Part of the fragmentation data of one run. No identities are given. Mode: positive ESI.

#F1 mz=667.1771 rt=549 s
[73.0156 / 1475; 147.0430 / 1302; 147.9910 / 6313; 149.0222 / 2318; 167.0355 / 1559; 221.0676 / 1273; 225.0272 / 3179; 239.0803 / 2720; 284.9968 / 2507; 299.0511 / 2542; 341.0082 / 4578; 342.0070 / 1609; 355.0598 / 2903; 359.0198 / 10000; 360.0209 / 2869; 361.0169 / 2150; 429.0832 / 2656; 540.4720 / 5771; 541.4765 / 2737; 558.4838 / 7422; 559.4897 / 2598; 665.5010 / 7554]

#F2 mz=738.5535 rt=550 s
[182.0381 / 604; 184.0539 / 10000; 185.0569 / 516; 243.1929 / 621; 260.2216 / 1372; 278.2369 / 537; 280.2506 / 1617; 361.2641 / 2646; 362.2694 / 562; 376.3066 / 713; 522.4690 / 480; 533.4874 / 544; 541.4774 / 533; 555.4756 / 490; 558.4812 / 859; 613.5537 / 719; 614.5563 / 499; 679.4662 / 963; 680.4716 / 662; 681.4764 / 455; 736.5414 / 469; 738.5466 / 804]

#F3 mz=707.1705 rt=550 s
[223.0470 / 447; 224.0481 / 215; 225.0253 / 239; 281.0352 / 161; 282.0403 / 155; 286.9949 / 227; 299.0505 / 323; 300.0523 / 249; 301.0486 / 201; 355.0621 / 498; 356.0635 / 427; 357.0582 / 744; 358.0587 / 313; 359.0177 / 194; 360.0192 / 198; 361.0207 / 237; 371.0922 / 159; 373.0901 / 247; 646.5396 / 714; 647.5443 / 176; 704.5818 / 158; 707.1703 / 10000]

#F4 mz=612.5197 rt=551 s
[81.0395 / 111; 84.9987 / 1427; 97.0723 / 170; 109.0746 / 122; 121.0766 / 116; 144.0792 / 374; 177.1445 / 635; 195.1555 / 760; 239.2232 / 357; 240.2271 / 113; 257.2336 / 309; 297.1938 / 2502; 298.1978 / 526; 299.2016 / 120; 339.1817 / 150; 355.1797 / 237; 356.2715 / 183; 359.2102 / 117; 609.4293 / 252; 610.4293 / 149; 610.5007 / 265; 612.5195 / 10000]

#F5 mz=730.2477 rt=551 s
[104.0796 / 600; 184.0541 / 10000; 276.2543 / 4072; 277.2572 / 980; 294.2675 / 1135; 309.2304 / 2399; 311.2457 / 1549; 313.2634 / 5542; 314.2627 / 1226; 321.3044 / 2693; 322.3070 / 778; 325.2601 / 1638; 337.2644 / 1373; 368.3043 / 684; 383.3579 / 885; 530.4913 / 870; 547.4716 / 1272; 548.4985 / 1170; 549.4868 / 1412; 727.4653 / 679; 727.5878 / 682; 728.6008 / 1829]

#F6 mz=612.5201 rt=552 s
[84.9988 / 1923; 86.0027 / 159; 95.0569 / 243; 97.0727 / 187; 109.0732 / 162; 125.0718 / 134; 144.0790 / 311; 177.1445 / 833; 178.1477 / 157; 195.1553 / 808; 239.2218 / 321; 257.2337 / 429; 297.1942 / 2720; 298.1992 / 605; 325.2033 / 222; 339.1840 / 132; 355.1797 / 536; 356.2709 / 216; 359.2164 / 159; 609.4307 / 220; 610.4194 / 151; 612.5190 / 10000]

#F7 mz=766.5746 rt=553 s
[85.0717 / 261; 146.9588 / 822; 184.0544 / 10000; 185.0556 / 426; 308.3179 / 306; 321.3057 / 3569; 322.3055 / 768; 339.2753 / 510; 361.2638 / 1416; 362.2676 / 321; 406.3016 / 536; 561.5199 / 516; 583.5089 / 496; 584.5069 / 287; 625.5200 / 1766; 626.5245 / 854; 707.5013 / 2354; 708.5059 / 921; 709.5197 / 495; 729.4100 / 297; 764.5584 / 447; 766.5742 / 1633]

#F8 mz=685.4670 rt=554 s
[187.0925 / 51; 213.1111 / 94; 297.1750 / 97; 315.1844 / 59; 329.2017 / 135; 343.1786 / 55; 369.1951 / 1974; 370.1992 / 449; 371.2018 / 65; 387.2075 / 226; 388.2099 / 69; 429.2189 / 870; 430.2238 / 231; 431.2280 / 51; 625.4426 / 564; 626.4488 / 239; 685.4666 / 10000]

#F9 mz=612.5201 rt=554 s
[84.9989 / 1455; 93.0401 / 127; 95.0579 / 237; 97.0728 / 144; 121.0752 / 152; 123.0913 / 176; 144.0790 / 238; 177.1426 / 486; 178.1477 / 149; 195.1560 / 695; 239.2220 / 428; 257.2339 / 458; 297.1944 / 2542; 298.1974 / 330; 355.1791 / 249; 356.2691 / 238; 359.2189 / 128; 609.4158 / 165; 609.6676 / 137; 610.4355 / 153; 610.5032 / 152; 612.5198 / 10000]

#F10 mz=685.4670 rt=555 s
[85.0357 / 56; 137.0728 / 54; 169.0807 / 59; 187.0926 / 78; 189.1081 / 65; 213.1100 / 143; 231.1223 / 68; 297.1730 / 136; 315.1841 / 60; 329.2018 / 159; 343.1789 / 79; 369.1958 / 2208; 370.1988 / 526; 371.2036 / 65; 387.2067 / 273; 388.2123 / 57; 429.2191 / 1026; 430.2229 / 264; 625.4441 / 612; 626.4490 / 251; 627.4490 / 58; 685.4667 / 10000]

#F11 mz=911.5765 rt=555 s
[313.2638 / 112; 314.2677 / 52; 655.3298 / 189; 656.3350 / 104; 659.3615 / 512; 660.3680 / 179; 749.5238 / 100; 911.5760 / 10000]

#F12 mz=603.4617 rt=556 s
[169.0793 / 4268; 171.0954 / 3076; 181.0826 / 1614; 185.0779 / 2239; 187.0912 / 1963; 195.0979 / 5186; 197.0782 / 7783; 213.1098 / 7891; 229.1064 / 1716; 231.1207 / 1683; 237.1466 / 3398; 245.1391 / 2664; 251.1643 / 1827; 253.1434 / 2330; 279.1607 / 7446; 297.1737 / 8052; 311.1902 / 3245; 315.1849 / 1721; 329.2013 / 10000; 330.2052 / 2244; 601.4385 / 1652; 601.4755 / 1816]

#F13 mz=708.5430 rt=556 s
[184.0533 / 10000; 213.1095 / 5391; 215.0890 / 4127; 217.1003 / 3646; 259.2322 / 3857; 276.2591 / 7503; 279.1604 / 3494; 297.1715 / 8043; 313.2652 / 4096; 329.1978 / 8255; 361.2655 / 9944; 390.2898 / 8075; 452.2739 / 3885; 454.2922 / 8348; 642.5403 / 3916; 644.5319 / 4370; 646.5493 / 8137; 647.5471 / 4910; 705.4677 / 3826; 705.5856 / 4460; 706.4785 / 5273; 706.5400 / 6357]

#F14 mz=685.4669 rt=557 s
[85.0354 / 82; 187.0926 / 61; 213.1101 / 115; 231.1246 / 79; 297.1734 / 101; 329.1999 / 138; 343.1811 / 71; 369.1953 / 2097; 370.1993 / 497; 371.2023 / 66; 387.2066 / 310; 388.2101 / 61; 429.2188 / 835; 430.2229 / 220; 431.2260 / 52; 625.4439 / 671; 626.4470 / 261; 627.4494 / 68; 685.4662 / 10000]

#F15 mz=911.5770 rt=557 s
[104.0798 / 269; 132.0780 / 131; 184.0530 / 258; 313.2632 / 142; 314.2674 / 105; 415.1725 / 122; 471.2321 / 140; 510.3864 / 67; 527.2988 / 222; 581.2305 / 72; 655.3286 / 201; 659.3619 / 646; 660.3683 / 248; 661.3685 / 109; 675.3470 / 61; 683.5112 / 61; 685.4658 / 68; 749.5232 / 79; 750.5236 / 63; 851.5595 / 100; 908.7943 / 80; 911.5765 / 10000]

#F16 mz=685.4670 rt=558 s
[108.0203 / 54; 169.0807 / 81; 189.1094 / 64; 213.1107 / 115; 279.1630 / 57; 297.1725 / 137; 329.2029 / 96; 343.1792 / 93; 350.2919 / 89; 369.1961 / 2180; 370.1994 / 440; 371.2011 / 103; 387.2072 / 332; 429.2199 / 1113; 430.2221 / 345; 431.2244 / 55; 625.4446 / 552; 626.4463 / 287; 627.4471 / 78; 682.5925 / 73; 683.6060 / 79; 685.4662 / 10000]

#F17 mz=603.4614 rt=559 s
[161.0369 / 1344; 179.0509 / 862; 187.0936 / 620; 189.0317 / 847; 197.0756 / 810; 207.0472 / 2112; 208.0539 / 599; 213.1102 / 804; 225.0592 / 10000; 226.0646 / 908; 281.1253 / 672; 323.1846 / 745; 329.1975 / 742; 433.2520 / 1718; 489.3152 / 1161; 493.2751 / 3777; 494.2775 / 1136; 545.3806 / 6743; 546.3788 / 1708; 600.4212 / 1021; 600.4664 / 2206; 601.4250 / 2686]

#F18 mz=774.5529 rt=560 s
[184.0539 / 1561; 185.0580 / 100; 346.2626 / 180; 612.4957 / 198; 613.4987 / 80; 772.6235 / 119; 774.5525 / 10000]

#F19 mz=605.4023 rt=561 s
[161.0394 / 280; 179.0479 / 499; 189.0343 / 372; 197.0658 / 209; 207.0474 / 1477; 225.0602 / 3345; 226.0647 / 458; 279.1629 / 173; 323.1888 / 315; 433.2511 / 1248; 434.2506 / 421; 489.3177 / 250; 490.3113 / 295; 493.2734 / 844; 494.2785 / 237; 545.3789 / 1625; 546.3795 / 830; 547.3899 / 220; 602.4391 / 1415; 602.4844 / 384; 603.4432 / 1013; 605.4021 / 10000]

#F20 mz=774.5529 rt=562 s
[86.0660 / 68; 124.9747 / 56; 184.0540 / 4678; 185.0579 / 260; 186.0612 / 62; 262.2403 / 52; 346.2639 / 200; 347.2637 / 53; 494.3061 / 64; 500.4822 / 89; 518.4975 / 77; 594.4903 / 72; 612.4932 / 232; 613.4953 / 78; 771.5125 / 70; 771.6195 / 81; 772.5072 / 61; 772.6245 / 300; 774.5521 / 10000]

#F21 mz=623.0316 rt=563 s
[331.9430 / 721; 351.9518 / 568; 393.9622 / 1202; 413.9710 / 900; 415.9670 / 922; 455.9810 / 1192; 475.9893 / 1414; 477.9854 / 2264; 540.0032 / 6938; 541.0071 / 799; 558.0153 / 2031; 623.0316 / 10000]

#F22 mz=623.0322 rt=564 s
[289.9297 / 640; 290.9149 / 396; 331.9441 / 848; 333.9408 / 393; 351.9518 / 727; 353.9462 / 549; 393.9636 / 1741; 395.9591 / 429; 413.9685 / 993; 415.9662 / 1223; 455.9839 / 1531; 457.9799 / 607; 475.9888 / 1501; 477.9855 / 3314; 540.0034 / 8750; 541.0043 / 948; 558.0155 / 2616; 623.0324 / 10000]

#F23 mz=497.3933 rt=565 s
[184.0532 / 69; 309.0919 / 83; 343.2509 / 67; 497.3925 / 10000]

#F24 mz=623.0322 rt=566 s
[287.9352 / 400; 289.9308 / 591; 331.9432 / 912; 351.9540 / 795; 373.9567 / 458; 393.9633 / 1613; 413.9702 / 985; 415.9663 / 1043; 455.9846 / 1427; 457.9796 / 548; 475.9889 / 1811; 477.9862 / 3465; 478.9893 / 381; 540.0043 / 8595; 541.0073 / 879; 558.0142 / 2716; 623.0319 / 10000]

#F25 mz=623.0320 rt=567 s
[289.9300 / 488; 331.9442 / 670; 351.9497 / 641; 353.9475 / 439; 393.9646 / 2010; 413.9707 / 1061; 415.9666 / 1136; 455.9821 / 1599; 457.9752 / 601; 475.9902 / 1833; 477.9854 / 2955; 478.9819 / 378; 540.0037 / 8792; 541.0085 / 1016; 558.0142 / 2435; 623.0319 / 10000]

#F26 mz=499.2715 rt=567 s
[104.0783 / 392; 107.0575 / 466; 109.0382 / 937; 123.0134 / 411; 181.0297 / 2256; 198.1667 / 372; 219.1213 / 441; 237.0936 / 392; 437.2445 / 436; 497.2784 / 406; 497.3922 / 10000; 499.2697 / 9116]

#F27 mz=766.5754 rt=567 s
[86.0668 / 626; 146.9589 / 1798; 184.0539 / 10000; 185.0583 / 587; 321.3045 / 3521; 322.3075 / 1157; 361.2638 / 1323; 406.3059 / 460; 561.5220 / 1031; 562.5255 / 656; 583.5074 / 1030; 584.5081 / 650; 625.5183 / 799; 626.5196 / 432; 705.4869 / 645; 706.4888 / 546; 707.5014 / 4792; 708.5068 / 2238; 709.5097 / 856; 710.5208 / 402; 764.5585 / 675; 766.5765 / 3677]

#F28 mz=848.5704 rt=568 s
[71.0541 / 469; 85.0718 / 1260; 99.0892 / 632; 127.1229 / 545; 155.1570 / 637; 169.1737 / 637; 184.0537 / 5581; 185.0593 / 544; 253.2741 / 980; 305.1988 / 1268; 309.3026 / 721; 392.2360 / 522; 425.2982 / 652; 428.3073 / 736; 631.5294 / 2427; 632.5326 / 1428; 663.5579 / 1389; 664.5616 / 538; 665.5867 / 2377; 666.5922 / 640; 667.6019 / 10000; 668.6043 / 3198]

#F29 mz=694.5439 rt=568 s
[150.0661 / 87; 220.1534 / 118; 292.2119 / 158; 320.1401 / 92; 374.2948 / 2283; 375.2973 / 547; 376.3063 / 141; 405.3314 / 93; 423.2806 / 80; 438.2960 / 1722; 439.2986 / 534; 440.2933 / 77; 489.4198 / 68; 559.5078 / 137; 560.4976 / 61; 630.5432 / 3005; 631.5468 / 1412; 632.5497 / 267; 692.4720 / 70; 692.5294 / 116; 692.5679 / 76; 694.5425 / 10000]

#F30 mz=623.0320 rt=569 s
[331.9440 / 648; 351.9507 / 550; 393.9634 / 1614; 413.9698 / 1037; 415.9665 / 825; 455.9834 / 1216; 475.9902 / 1545; 477.9843 / 2748; 540.0041 / 7874; 541.0086 / 1089; 558.0142 / 2540; 623.0315 / 10000]

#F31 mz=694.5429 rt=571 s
[147.9900 / 320; 274.1288 / 322; 369.1944 / 707; 374.2941 / 2479; 375.2996 / 713; 376.3101 / 391; 405.3285 / 320; 429.2233 / 475; 438.2954 / 1560; 439.2974 / 539; 440.2854 / 320; 566.5474 / 298; 588.5296 / 248; 628.5330 / 349; 630.5414 / 2078; 631.5466 / 1125; 632.5519 / 320; 691.5117 / 1270; 692.4352 / 507; 692.5234 / 1019; 692.6168 / 491; 694.5416 / 10000]

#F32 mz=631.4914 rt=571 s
[105.0447 / 597; 133.0772 / 591; 147.0951 / 811; 172.1015 / 674; 266.1624 / 580; 325.2038 / 2754; 327.2219 / 1041; 343.2128 / 893; 355.0627 / 580; 357.0607 / 575; 357.1916 / 854; 372.2170 / 860; 373.2291 / 1117; 374.2256 / 679; 375.2422 / 3000; 376.2422 / 602; 381.1964 / 975; 575.4042 / 575; 628.4619 / 5127; 629.4628 / 10000; 629.5993 / 1150; 631.4826 / 7617]

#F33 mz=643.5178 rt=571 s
[81.0396 / 494; 95.0565 / 527; 109.0740 / 582; 256.2489 / 563; 262.2391 / 8008; 263.2424 / 1407; 264.2534 / 1433; 280.2516 / 2878; 281.2538 / 483; 385.1882 / 820; 500.4793 / 10000; 501.4830 / 3979; 502.4922 / 2319; 503.4940 / 625; 518.4901 / 9341; 519.4927 / 4351; 520.5035 / 2178; 521.5093 / 478; 625.5053 / 446; 640.4438 / 665; 641.4394 / 899; 641.4747 / 771]

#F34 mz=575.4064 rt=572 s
[119.0611 / 61; 139.0897 / 53; 145.0816 / 90; 159.0952 / 70; 173.1107 / 67; 293.1966 / 89; 317.1945 / 76; 323.1860 / 508; 324.1916 / 145; 325.2036 / 61; 572.3762 / 53; 572.4327 / 82; 573.4472 / 296; 575.4061 / 10000]

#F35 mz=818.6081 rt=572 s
[86.0660 / 756; 104.0802 / 1539; 128.1187 / 516; 132.0779 / 689; 146.9592 / 2737; 184.0536 / 10000; 613.5538 / 1462; 614.5575 / 569; 635.5360 / 2727; 636.5432 / 1010; 747.5068 / 1212; 748.5119 / 656; 757.5217 / 876; 759.5341 / 8418; 760.5378 / 4929; 761.5396 / 1628; 798.5925 / 2151; 799.5961 / 1248; 800.6022 / 763; 815.5763 / 500; 816.6023 / 7607; 818.6089 / 6724]

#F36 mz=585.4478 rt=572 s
[109.0731 / 311; 163.0952 / 215; 181.1027 / 330; 185.1099 / 234; 199.1282 / 333; 235.1550 / 212; 241.1754 / 191; 282.2715 / 227; 299.2957 / 201; 301.2029 / 203; 311.2459 / 347; 327.1844 / 359; 329.1986 / 967; 341.1985 / 297; 528.3967 / 222; 555.4279 / 361; 558.0225 / 328; 582.4271 / 578; 582.4520 / 576; 583.3065 / 245; 583.4315 / 1848; 585.4476 / 10000]

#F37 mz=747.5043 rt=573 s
[86.0668 / 111; 124.9752 / 178; 184.0540 / 10000; 185.0574 / 729; 353.2984 / 135; 491.2589 / 419; 497.3060 / 943; 498.3084 / 266; 603.5350 / 187; 604.5359 / 102; 744.5939 / 491; 745.5941 / 279; 747.5047 / 5952]

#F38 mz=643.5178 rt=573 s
[81.0396 / 385; 109.0738 / 392; 237.0664 / 396; 256.2499 / 522; 262.2397 / 6704; 263.2428 / 1287; 264.2537 / 1587; 280.2510 / 2717; 281.2527 / 490; 334.3022 / 463; 341.1979 / 377; 387.2442 / 513; 500.4796 / 10000; 501.4827 / 3477; 502.4923 / 2810; 503.4972 / 616; 518.4894 / 9956; 519.4937 / 3645; 520.5037 / 2151; 521.5095 / 828; 640.4594 / 507; 641.4639 / 1132]

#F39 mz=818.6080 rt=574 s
[86.0674 / 593; 104.0797 / 1471; 132.0774 / 538; 146.9594 / 3359; 184.0537 / 10000; 613.5526 / 1570; 614.5616 / 1000; 635.5396 / 3318; 636.5426 / 1462; 747.5068 / 4695; 748.5096 / 3071; 749.5128 / 1003; 758.5154 / 605; 759.5330 / 9204; 760.5368 / 4768; 761.5400 / 1373; 798.5923 / 2325; 799.5936 / 1377; 800.5928 / 540; 815.5668 / 601; 816.6016 / 8296; 818.6094 / 8755]

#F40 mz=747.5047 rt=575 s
[86.0664 / 137; 124.9750 / 249; 184.0540 / 10000; 185.0573 / 708; 313.2612 / 107; 353.2955 / 208; 491.2575 / 379; 497.3055 / 859; 498.3086 / 221; 603.5341 / 198; 604.5379 / 109; 744.5931 / 451; 745.5976 / 240; 747.5052 / 4177]

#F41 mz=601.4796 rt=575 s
[317.1999 / 83; 341.1987 / 116; 342.1993 / 91; 343.2162 / 250; 344.2152 / 109; 345.2321 / 685; 346.2347 / 99; 405.2922 / 53; 581.4576 / 51; 583.4694 / 195; 584.4695 / 54; 598.4501 / 715; 599.4636 / 2317; 601.4799 / 10000]

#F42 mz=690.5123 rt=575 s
[152.0460 / 163; 169.9742 / 97; 275.1872 / 111; 325.2620 / 208; 374.2954 / 1360; 375.2985 / 379; 376.3048 / 121; 438.2953 / 3374; 439.3015 / 668; 440.2949 / 212; 490.4580 / 122; 555.4648 / 132; 610.5174 / 105; 626.5114 / 2382; 627.5143 / 1366; 628.5178 / 232; 630.5383 / 98; 675.4860 / 95; 687.4796 / 439; 688.4873 / 229; 688.5418 / 93; 690.5115 / 10000]

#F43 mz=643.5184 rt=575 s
[109.0739 / 437; 119.0595 / 436; 133.0787 / 367; 256.2486 / 847; 262.2392 / 6372; 263.2446 / 1249; 264.2537 / 2097; 280.2505 / 3000; 281.2540 / 699; 334.3011 / 491; 500.4798 / 9746; 501.4841 / 3882; 502.4931 / 2996; 503.5027 / 754; 518.4901 / 10000; 519.4931 / 4004; 520.5033 / 3462; 521.5103 / 884; 585.4476 / 570; 625.5035 / 435; 640.4677 / 355; 641.4628 / 702]

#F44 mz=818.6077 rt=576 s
[104.0793 / 1249; 128.1190 / 638; 132.0775 / 974; 146.9586 / 3071; 184.0541 / 9229; 613.5571 / 1299; 614.5574 / 989; 635.5353 / 3333; 636.5436 / 1824; 747.5087 / 652; 757.5234 / 452; 759.5330 / 10000; 760.5414 / 5620; 761.5402 / 1541; 763.5168 / 572; 798.5943 / 2056; 799.5988 / 1065; 815.5610 / 576; 815.6199 / 528; 816.6056 / 7314; 816.7078 / 438; 818.6089 / 8887]

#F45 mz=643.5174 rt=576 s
[97.0737 / 585; 109.0740 / 471; 121.0748 / 518; 245.2122 / 532; 262.2391 / 6919; 263.2424 / 1422; 264.2553 / 3008; 265.2574 / 531; 280.2509 / 3352; 281.2533 / 718; 357.2298 / 539; 500.4780 / 10000; 501.4825 / 4163; 502.4954 / 3342; 503.4982 / 1089; 518.4894 / 9243; 519.4933 / 3413; 520.5032 / 3352; 521.5088 / 923; 522.5179 / 462; 640.4678 / 632; 641.4768 / 1082]

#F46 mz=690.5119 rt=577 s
[121.0733 / 256; 135.0928 / 276; 169.9726 / 269; 275.1837 / 327; 293.2709 / 233; 325.2640 / 531; 326.2631 / 240; 358.2970 / 217; 374.2949 / 2070; 375.3016 / 497; 385.2237 / 237; 438.2971 / 4077; 439.2992 / 1109; 440.2929 / 311; 490.4578 / 208; 626.5121 / 3816; 627.5157 / 1406; 628.5286 / 480; 630.5474 / 302; 687.4819 / 1807; 688.4919 / 856; 690.5104 / 10000]

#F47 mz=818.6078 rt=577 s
[86.0670 / 722; 104.0787 / 790; 128.1194 / 534; 132.0771 / 783; 146.9588 / 2188; 184.0539 / 7842; 613.5589 / 984; 614.5652 / 499; 635.5385 / 3152; 636.5396 / 1298; 637.5475 / 481; 747.5084 / 413; 757.5118 / 773; 758.5186 / 433; 759.5341 / 10000; 760.5362 / 4285; 761.5359 / 1074; 798.5944 / 1816; 799.5980 / 1334; 800.6047 / 536; 816.6045 / 6445; 818.6078 / 7969]

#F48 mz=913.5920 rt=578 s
[104.0797 / 319; 132.0788 / 82; 184.0533 / 212; 305.9676 / 247; 313.2628 / 161; 510.3928 / 73; 657.3425 / 223; 658.3481 / 111; 659.3647 / 620; 660.3594 / 122; 683.5264 / 410; 684.5260 / 523; 685.5302 / 165; 751.5388 / 159; 851.5734 / 114; 909.5469 / 97; 910.5502 / 134; 910.6214 / 96; 910.7200 / 2061; 911.5953 / 107; 911.7222 / 1418; 913.5919 / 10000]

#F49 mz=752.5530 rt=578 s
[104.0806 / 191; 184.0540 / 719; 321.3021 / 307; 361.2642 / 527; 362.2672 / 183; 392.2850 / 251; 432.3042 / 1620; 433.3074 / 489; 434.3210 / 287; 494.2925 / 234; 496.3032 / 1898; 497.3082 / 465; 611.5396 / 204; 614.5530 / 185; 630.5450 / 380; 688.5507 / 2769; 689.5528 / 896; 690.5552 / 245; 711.3799 / 222; 749.5104 / 579; 750.5304 / 374; 752.5505 / 10000]

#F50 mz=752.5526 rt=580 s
[184.0536 / 1230; 321.3029 / 461; 361.2615 / 1024; 392.2869 / 352; 432.3029 / 2366; 433.3070 / 819; 434.3130 / 380; 496.3025 / 2067; 497.3070 / 772; 611.5349 / 338; 613.5560 / 397; 630.5465 / 513; 646.5434 / 417; 688.5500 / 3589; 689.5545 / 1833; 690.5592 / 483; 709.3790 / 308; 709.5192 / 330; 711.3831 / 298; 749.5168 / 482; 750.5284 / 906; 752.5499 / 10000]

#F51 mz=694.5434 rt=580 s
[136.0517 / 128; 264.1794 / 151; 372.2812 / 198; 374.2948 / 2798; 375.2984 / 687; 376.3113 / 212; 436.2802 / 188; 438.2959 / 2338; 439.3015 / 349; 440.2974 / 175; 447.3717 / 244; 494.4840 / 116; 628.5276 / 470; 629.4677 / 162; 629.5234 / 155; 630.5432 / 2993; 631.5457 / 1140; 632.5512 / 274; 635.4604 / 139; 691.5155 / 469; 692.5239 / 765; 694.5425 / 10000]

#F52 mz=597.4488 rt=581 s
[107.0588 / 80; 133.0752 / 106; 161.1129 / 85; 175.1275 / 95; 177.0678 / 99; 277.1698 / 91; 299.1896 / 135; 323.1867 / 225; 337.1690 / 80; 339.1819 / 1041; 340.1844 / 164; 341.1979 / 1715; 342.2014 / 362; 343.2162 / 363; 344.2176 / 140; 345.2302 / 175; 577.4199 / 110; 581.4486 / 132; 594.4191 / 415; 595.3406 / 77; 595.4317 / 2910; 597.4481 / 10000]

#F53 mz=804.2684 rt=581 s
[104.0808 / 3628; 132.0766 / 1573; 184.0537 / 9136; 185.0579 / 1081; 191.9836 / 2106; 196.0553 / 1748; 285.0226 / 1127; 355.0591 / 956; 359.0179 / 801; 359.0502 / 1857; 360.0439 / 858; 371.0908 / 910; 392.2852 / 1199; 415.3125 / 1209; 467.0965 / 2205; 468.0894 / 897; 541.1202 / 3271; 542.1183 / 1849; 543.1131 / 1403; 800.6055 / 8301; 801.6106 / 10000; 802.6176 / 6904]

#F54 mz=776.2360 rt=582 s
[184.0535 / 4534; 223.0468 / 2725; 225.0263 / 1045; 281.0379 / 1825; 284.9977 / 2075; 297.0702 / 1144; 299.0496 / 4202; 300.0498 / 1086; 341.0093 / 1560; 355.0603 / 10000; 356.0618 / 3691; 357.0587 / 2028; 359.0198 / 3411; 360.0200 / 1047; 371.0913 / 3264; 372.0927 / 1161; 429.0821 / 2452; 430.0844 / 1017; 445.1142 / 909; 497.3043 / 1616; 773.5208 / 9795; 774.5253 / 5459]

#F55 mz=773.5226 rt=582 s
[149.0227 / 560; 184.0540 / 7441; 223.0468 / 2294; 225.0274 / 839; 281.0384 / 1450; 284.9979 / 1512; 297.0717 / 913; 299.0496 / 3035; 300.0498 / 714; 341.0076 / 938; 355.0614 / 7212; 356.0617 / 1943; 357.0589 / 603; 359.0192 / 2754; 360.0188 / 692; 371.0926 / 2404; 372.0916 / 730; 429.0816 / 1929; 445.1153 / 643; 497.3055 / 1781; 517.2756 / 812; 773.5208 / 10000]

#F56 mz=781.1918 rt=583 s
[184.0540 / 1963; 223.0468 / 331; 281.0376 / 443; 284.9965 / 482; 285.9951 / 246; 299.0514 / 725; 300.0522 / 370; 301.0498 / 468; 355.0600 / 1211; 356.0607 / 876; 357.0576 / 1135; 358.0634 / 245; 359.0201 / 521; 360.0214 / 330; 361.0190 / 463; 371.0949 / 283; 373.0920 / 322; 429.0817 / 229; 430.0829 / 223; 431.0803 / 346; 639.5325 / 303; 781.1921 / 10000]

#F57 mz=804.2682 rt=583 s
[104.0800 / 3630; 132.0783 / 1052; 163.9877 / 493; 184.0540 / 9790; 185.0589 / 983; 191.9834 / 1958; 196.0526 / 1715; 210.1694 / 1157; 355.0625 / 917; 359.0521 / 563; 361.2647 / 598; 415.3149 / 1068; 429.0845 / 574; 469.0945 / 629; 541.1202 / 1052; 665.5861 / 1199; 666.5893 / 509; 800.6058 / 8140; 801.6093 / 10000; 802.0839 / 663; 802.4747 / 598; 802.6133 / 5952]

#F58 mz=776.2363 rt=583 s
[184.0543 / 10000; 185.0582 / 949; 223.0462 / 1221; 281.0368 / 602; 284.9960 / 1014; 299.0501 / 1777; 300.0512 / 566; 355.0619 / 3931; 356.0625 / 1562; 357.0588 / 990; 359.0193 / 1776; 360.0194 / 723; 361.0167 / 494; 371.0944 / 1307; 429.0822 / 862; 430.0848 / 509; 497.3081 / 1197; 517.2712 / 643; 772.6255 / 541; 773.5244 / 5098; 773.6243 / 679; 774.5277 / 3022]

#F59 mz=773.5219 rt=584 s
[97.0736 / 172; 184.0539 / 10000; 185.0580 / 771; 223.0492 / 297; 225.0329 / 183; 266.9867 / 202; 281.0390 / 392; 284.9964 / 411; 285.9995 / 175; 299.0489 / 534; 341.0088 / 238; 355.0613 / 1337; 356.0652 / 333; 359.0196 / 671; 371.0903 / 328; 429.0794 / 278; 497.3144 / 351; 498.3129 / 173; 770.6099 / 257; 771.5206 / 183; 771.6220 / 457; 773.5219 / 2140]

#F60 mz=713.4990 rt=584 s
[119.0613 / 87; 184.0541 / 959; 325.2575 / 92; 329.2031 / 183; 349.1892 / 88; 369.1967 / 1755; 370.1998 / 551; 387.2102 / 211; 388.2117 / 97; 429.2199 / 836; 430.2188 / 175; 454.2928 / 177; 456.2796 / 86; 646.5326 / 120; 647.4246 / 121; 653.4762 / 405; 654.4794 / 277; 710.5353 / 632; 710.6281 / 105; 711.5402 / 626; 711.6459 / 89; 713.4985 / 10000]

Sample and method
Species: Sarcophyton glaucum
Mass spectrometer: maXis
This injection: extract: dichloromethane-methanol (1:1); material: soft coral tissue, dried; method: C18 reverse phase, ESI positive, maXis; latitude and longitude as deposited: 7.08 N, 134.26 E; genotype: clade F
Study: Sarcophyton coral samples from Palau
